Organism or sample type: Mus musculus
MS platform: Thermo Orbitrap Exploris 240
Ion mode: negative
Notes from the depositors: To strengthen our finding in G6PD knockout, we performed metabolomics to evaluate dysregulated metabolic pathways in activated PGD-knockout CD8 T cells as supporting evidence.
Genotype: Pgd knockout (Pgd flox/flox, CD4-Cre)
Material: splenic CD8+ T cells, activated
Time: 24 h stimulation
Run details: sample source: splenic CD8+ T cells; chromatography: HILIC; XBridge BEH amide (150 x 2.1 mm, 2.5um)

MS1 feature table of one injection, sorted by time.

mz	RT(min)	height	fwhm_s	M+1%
147.030	12.46	2.6e5	5	-
335.060	12.46	1.2e5	10	9
221.004	12.46	9.9e4	11	-
227.692	12.46	8.9e4	30	-
211.082	12.46	7.4e4	18	-
317.025	12.46	6.0e4	19	-
357.040	12.46	5.6e4	12	-
99.009	12.48	6.2e5	11	3
216.945	12.48	1.7e5	11	-
202.079	12.48	1.5e5	23	17
139.001	12.48	1.1e5	11	-
257.028	12.48	8.9e4	8	-
270.060	12.48	5.6e4	10	-
641.091	12.48	4.9e4	39	34
416.119	12.50	7.2e4	8	18
258.060	12.50	6.6e4	10	-
227.694	12.50	6.2e4	5	-
199.022	12.50	3.9e4	11	-
285.095	12.52	6.1e4	11	-
358.113	12.52	5.7e4	11	20
494.151	12.52	4.8e4	11	30
281.978	12.52	3.8e4	16	-
280.042	12.52	3.6e4	10	-
108.013	12.55	2.9e5	17	-
178.051	12.55	1.1e5	12	-
298.093	12.55	8.1e4	12	14
336.092	12.55	6.3e4	19	13
417.150	12.55	6.2e4	8	24
249.053	12.55	4.3e4	9	-
196.073	12.57	1.7e5	9	7
259.091	12.59	1.1e5	23	9
200.054	12.59	9.1e4	30	-
118.053	12.59	7.2e4	7	-
233.992	12.59	3.8e4	20	-
94.981	12.61	7.7e5	11	-
123.902	12.61	6.6e5	19	-
125.900	12.61	4.8e5	14	-
128.036	12.61	3.5e5	11	4
156.030	12.61	1.6e5	10	7
158.043	12.61	5.9e4	30	-
298.115	12.64	2.2e5	23	-
170.044	12.64	2.1e5	27	-
271.091	12.64	2.0e5	23	10
310.115	12.64	1.3e5	19	11
283.091	12.64	1.1e5	22	11
304.016	12.64	1.0e5	22	-
114.936	12.64	8.6e4	5	-
300.121	12.64	5.4e4	20	-
214.033	12.64	4.8e4	30	-
293.073	12.64	4.7e4	16	-
72.009	12.64	4.7e4	24	-
341.070	12.64	4.2e4	39	-
261.109	12.64	4.1e4	13	-
348.090	12.64	3.8e4	29	-
152.002	12.66	8.0e4	20	-
103.004	12.68	3.9e5	4	-
215.033	12.68	3.4e5	5	-
208.935	12.68	1.2e5	5	-
217.030	12.68	1.0e5	5	-
188.010	12.68	9.6e4	5	-
250.982	12.68	8.1e4	5	-
217.039	12.68	7.1e4	5	-
253.010	12.68	6.4e4	7	-
210.932	12.68	5.0e4	7	-
176.010	12.68	4.4e4	5	-
94.981	12.70	7.1e5	9	-
173.093	12.70	3.8e5	8	-
130.062	12.70	2.5e5	8	-
195.046	12.70	9.8e4	19	-
164.039	12.73	2.1e5	12	-
194.049	12.73	8.3e4	13	-
231.062	12.73	3.9e4	8	-
117.020	12.75	7.6e5	11	-
125.900	12.75	5.2e5	20	-
277.129	12.75	3.7e4	55	-
173.093	12.77	4.6e5	8	6
283.103	12.77	1.0e5	13	-
271.102	12.77	8.6e4	13	9
334.063	12.77	5.9e4	25	-
152.044	12.77	5.2e4	11	-
212.065	12.77	3.9e4	11	-
103.004	12.79	8.0e5	10	2
121.030	12.79	4.0e5	30	-
252.047	12.79	5.3e4	32	-
292.016	12.82	1.8e5	26	-
123.902	12.84	7.1e5	20	-
212.054	12.84	2.0e5	28	-
134.895	12.84	1.7e5	6	-
96.970	12.84	1.4e5	6	-
136.892	12.84	4.5e4	8	-
243.062	12.84	3.7e4	6	-
194.906	12.86	5.7e5	19	-
172.958	12.86	3.5e5	27	-
133.014	12.86	2.9e5	6	-
267.012	12.86	2.2e5	15	6
233.103	12.86	6.3e4	31	11
263.114	12.86	4.4e4	48	-
160.025	12.89	3.1e5	7	4
94.981	12.93	6.2e5	36	-
382.074	12.93	5.4e5	9	10
193.036	12.93	1.8e5	9	5
404.056	12.93	7.0e4	8	-
188.939	12.93	4.6e4	15	-
204.971	12.93	3.9e4	13	-
159.078	12.95	4.1e5	9	6
220.119	12.95	9.5e4	8	-
285.095	12.95	8.4e4	7	-
234.976	12.95	7.5e4	87	-
181.060	12.95	3.8e4	7	-
74.025	12.97	4.6e5	5	-
215.937	12.97	1.2e5	8	-
146.082	12.97	5.0e4	9	-
205.072	13.00	2.5e5	22	-
71.014	13.00	1.9e5	18	-
374.978	13.00	1.1e5	5	-
452.095	13.00	1.0e5	16	19
376.974	13.00	7.3e4	5	-
365.002	13.00	5.8e4	8	-
378.973	13.00	4.6e4	4	-
267.072	13.00	3.6e4	8	-
236.988	13.02	7.1e5	14	4
134.866	13.02	3.8e5	8	-
235.992	13.02	1.7e5	13	-
299.025	13.02	1.6e5	18	-
304.061	13.02	1.4e5	29	13
314.966	13.02	1.1e5	6	-
146.065	13.02	1.1e5	5	-
136.863	13.02	1.0e5	9	-
302.045	13.02	1.0e5	5	19
337.059	13.02	7.5e4	4	-
377.001	13.02	7.3e4	5	-
522.032	13.02	6.6e4	5	-
330.992	13.02	5.9e4	10	-
249.098	13.02	5.7e4	25	-
232.940	13.02	5.2e4	6	-
336.079	13.02	5.2e4	10	-
346.992	13.02	4.7e4	9	-
260.058	13.02	4.5e4	6	-
524.029	13.02	4.0e4	5	-
298.029	13.02	3.9e4	13	-
275.022	13.02	3.9e4	6	-
195.047	13.02	3.8e4	13	-
348.000	13.04	5.0e5	12	11
197.058	13.04	3.1e5	14	-
133.017	13.04	2.5e5	9	-
133.018	13.04	1.4e5	6	-
279.035	13.04	1.1e5	14	-
365.080	13.04	5.8e4	8	-
307.140	13.04	5.4e4	44	18
163.025	13.04	3.8e4	14	-
168.028	13.06	5.4e5	6	5
102.056	13.06	5.3e5	8	-
228.049	13.06	2.5e5	8	8
183.971	13.06	1.3e5	10	-
245.971	13.06	1.3e5	10	-
227.691	13.06	9.3e4	6	-
324.094	13.06	6.8e4	8	-
386.032	13.06	6.5e4	6	-
399.094	13.06	4.2e4	9	-
201.981	13.06	4.2e4	9	-
127.052	13.08	4.5e5	10	4
293.099	13.08	2.2e5	8	12
261.987	13.08	1.5e5	8	-
403.555	13.08	1.2e5	6	-
349.017	13.08	1.2e5	6	-
331.055	13.08	1.0e5	8	-
348.033	13.08	9.3e4	6	-
147.043	13.08	7.1e4	8	-
354.011	13.08	5.9e4	5	-
351.013	13.08	5.4e4	5	-
263.982	13.08	5.4e4	8	-
307.115	13.08	5.3e4	6	-
353.027	13.08	4.4e4	8	-
484.115	13.08	4.3e4	8	-
264.966	13.08	3.9e4	5	-
261.003	13.08	3.8e4	9	-
350.029	13.08	3.7e4	6	-
104.035	13.10	7.7e5	4	-
314.097	13.10	4.4e5	9	10
337.064	13.10	2.4e5	8	10
101.024	13.10	2.3e5	16	-
246.987	13.10	6.5e4	8	-
292.115	13.10	4.4e4	8	-
147.066	13.10	3.8e4	13	-
88.988	13.12	4.3e5	17	-
113.036	13.12	2.4e5	13	-
227.065	13.12	2.3e5	16	9
167.044	13.12	1.1e5	16	-
117.020	13.14	6.3e5	7	-
112.937	13.14	1.5e5	5	-
313.113	13.14	1.0e5	10	10
191.056	13.14	8.2e4	20	-
145.059	13.14	6.5e4	4	-
173.046	13.14	5.8e4	20	-
299.097	13.14	4.2e4	13	-
116.072	13.17	3.0e5	12	-
301.066	13.17	3.0e5	5	9
146.065	13.17	2.9e5	9	-
175.036	13.17	2.5e5	5	-
246.043	13.17	2.4e5	8	7
335.003	13.17	6.4e4	5	-
132.034	13.17	6.3e4	4	-
133.019	13.17	5.8e4	13	-
308.080	13.17	5.1e4	11	-
245.046	13.17	4.8e4	8	-
323.048	13.17	4.0e4	7	-
272.086	13.17	3.7e4	8	-
88.040	13.19	6.0e5	12	2
130.088	13.19	4.2e5	19	5
219.563	13.19	2.9e5	7	17
440.132	13.19	2.3e5	7	17
300.082	13.19	2.2e5	10	9
334.019	13.19	1.8e5	10	8
114.020	13.19	9.8e4	13	-
186.038	13.19	4.6e4	12	-
72.009	13.19	4.4e4	15	-
292.993	13.21	1.5e5	10	7
320.004	13.21	1.0e5	10	-
296.038	13.21	5.5e4	8	-
378.974	13.21	5.0e4	15	-
248.969	13.21	4.6e4	13	-
287.050	13.24	6.5e5	10	8
320.988	13.24	4.8e5	8	7
121.030	13.24	4.0e5	9	-
201.099	13.24	1.4e5	8	-
214.033	13.24	9.6e4	10	-
251.964	13.24	8.4e4	16	-
265.068	13.24	6.1e4	7	-
309.032	13.24	6.0e4	7	-
342.968	13.24	5.8e4	7	-
286.066	13.24	5.8e4	8	-
160.062	13.24	5.3e4	7	-
223.798	13.24	4.9e4	24	-
442.068	13.24	4.7e4	7	-
213.049	13.24	4.4e4	15	-
801.834	13.24	4.0e4	6	78
103.040	13.24	3.8e4	77	-
221.801	13.24	3.7e4	24	-
132.032	13.26	1.6e5	10	-
132.034	13.26	8.1e4	7	-
154.012	13.26	6.2e4	10	-
300.120	13.26	3.9e4	7	-
236.015	13.26	3.7e4	8	-
194.906	13.28	3.7e5	6	-
321.088	13.28	3.5e5	7	10
222.135	13.28	1.6e5	25	11
302.534	13.28	1.0e5	7	34
236.953	13.28	5.5e4	7	-
252.915	13.31	3.5e5	4	-
293.019	13.31	2.4e5	4	-
606.075	13.31	2.3e5	7	29
251.980	13.31	2.1e5	12	-
608.081	13.31	9.4e4	7	29
229.998	13.31	7.1e4	5	-
134.895	13.31	3.8e4	24	-
285.917	13.33	2.8e5	6	-
344.004	13.33	1.7e5	9	11
143.916	13.33	1.6e5	19	-
179.883	13.33	1.3e5	6	-
383.883	13.33	1.0e5	5	-
287.913	13.33	1.0e5	6	-
866.355	13.33	8.2e4	5	81
385.879	13.33	5.1e4	5	-
419.054	13.33	4.2e4	5	-
577.234	13.33	4.1e4	5	-
316.873	13.33	3.9e4	5	-
259.839	13.35	5.9e5	5	-
195.927	13.35	4.7e5	5	-
314.877	13.35	2.9e5	6	-
97.959	13.35	2.5e5	5	-
254.894	13.35	2.3e5	5	-
176.917	13.35	2.2e5	5	-
292.895	13.35	2.1e5	5	-
202.079	13.35	1.9e5	8	18
227.692	13.35	1.6e5	5	-
178.963	13.35	1.5e5	8	-
236.884	13.35	1.1e5	5	-
412.843	13.35	8.0e4	5	-
218.905	13.35	7.3e4	6	-
260.840	13.35	6.7e4	5	-
187.025	13.35	5.9e4	8	-
348.813	13.35	5.8e4	5	-
198.919	13.35	5.3e4	5	-
261.835	13.35	5.1e4	5	-
232.883	13.35	5.1e4	6	-
118.942	13.35	4.7e4	8	-
198.928	13.35	4.7e4	5	-
434.825	13.35	4.5e4	5	-
346.054	13.35	3.8e4	8	25
214.049	13.37	6.9e5	8	4
85.030	13.37	6.2e5	8	5
111.009	13.37	4.1e5	6	5
354.061	13.37	2.2e5	6	7
336.859	13.37	1.3e5	9	-
245.845	13.37	8.4e4	30	-
452.030	13.37	6.2e4	5	-
78.959	13.37	4.5e4	8	-
238.987	13.39	3.7e5	7	-
242.080	13.39	3.2e5	7	7
266.958	13.39	3.0e5	5	-
171.007	13.39	2.7e5	9	-
174.088	13.39	1.8e5	11	-
131.083	13.39	1.6e5	9	-
268.974	13.39	8.4e4	5	-
318.096	13.39	5.6e4	7	-
125.900	13.41	4.5e5	7	-
168.991	13.41	1.1e5	8	-
268.916	13.41	8.1e4	5	-
229.998	13.41	8.0e4	5	-
270.926	13.41	5.2e4	5	-
341.107	13.41	4.6e4	11	-
565.048	13.43	3.2e5	7	28
567.055	13.43	1.1e5	7	24
175.025	13.43	8.4e4	6	-
274.105	13.43	7.8e4	7	-
197.058	13.43	7.6e4	5	-
139.040	13.43	7.3e4	7	-
313.053	13.43	6.8e4	7	-
426.997	13.43	4.6e4	9	-
164.012	13.46	3.3e5	7	-
217.003	13.46	2.4e5	73	-
159.078	13.46	2.0e5	8	-
305.959	13.46	1.7e5	29	-
236.988	13.46	1.5e5	9	-
205.072	13.46	1.4e5	14	8
351.011	13.46	1.0e5	6	-
247.843	13.46	8.9e4	30	-
299.025	13.46	8.5e4	8	-
307.955	13.46	6.7e4	32	-
196.054	13.46	6.7e4	16	-
287.050	13.46	6.0e4	11	-
112.040	13.46	5.7e4	17	-
462.067	13.46	5.1e4	6	-
124.040	13.46	4.5e4	6	-
333.024	13.46	4.4e4	6	-
143.976	13.46	4.3e4	8	-
231.956	13.46	4.1e4	8	-
240.871	13.46	3.7e4	12	-
116.929	13.48	3.9e5	22	-
191.056	13.48	1.5e5	14	7
195.906	13.48	1.4e5	13	6
236.953	13.48	1.2e5	11	-
173.046	13.48	1.1e5	13	-
272.883	13.48	7.9e4	14	-
173.093	13.48	7.8e4	8	-
236.015	13.48	6.8e4	11	-
94.981	13.51	4.8e5	6	-
194.906	13.54	8.3e5	14	-
201.026	13.54	3.1e5	72	10
662.103	13.54	1.7e5	7	27
174.992	13.54	7.1e4	59	-
540.054	13.54	3.9e4	7	-
247.057	13.54	3.7e4	8	-
229.012	13.57	3.3e5	7	18
120.013	13.57	2.4e5	10	-
260.999	13.57	2.1e5	8	-
99.006	13.57	2.0e5	17	-
172.958	13.57	2.0e5	11	-
338.067	13.57	7.9e4	10	-
354.956	13.57	6.3e4	11	-
196.994	13.57	5.1e4	11	-
94.981	13.60	5.0e5	15	-
147.030	13.60	2.6e5	13	5
333.060	13.60	1.8e5	8	-
337.083	13.60	1.6e5	8	-
94.981	13.62	5.1e5	5	-
210.992	13.62	1.2e5	8	-
205.035	13.62	1.1e5	8	-
358.974	13.62	4.0e4	8	-
96.962	13.65	8.6e5	5	-
173.009	13.65	6.4e5	14	-
184.986	13.65	5.4e5	9	-
199.001	13.65	4.2e5	9	4
88.988	13.65	2.7e5	8	-
445.052	13.65	2.0e5	6	-
166.975	13.65	1.5e5	8	-
154.975	13.65	1.1e5	6	-
168.991	13.65	1.1e5	9	-
266.958	13.65	8.1e4	5	-
326.989	13.65	8.0e4	7	-
395.063	13.65	6.1e4	6	-
179.061	13.65	5.9e4	6	-
299.015	13.65	5.8e4	6	-
196.976	13.65	5.5e4	6	-
261.059	13.65	5.3e4	6	-
191.027	13.65	4.2e4	13	-
186.992	13.65	3.7e4	9	-
121.030	13.67	3.4e5	26	-
161.046	13.67	2.7e5	9	-
512.823	13.67	2.6e5	15	-
87.009	13.67	2.4e5	27	-
296.978	13.67	2.0e5	7	-
610.800	13.67	1.8e5	12	-
510.859	13.67	1.5e5	12	-
266.968	13.67	1.3e5	7	-
225.062	13.67	1.2e5	8	-
282.963	13.67	1.1e5	7	-
414.845	13.67	9.5e4	20	-
289.033	13.67	8.0e4	9	-
176.930	13.67	7.5e4	6	-
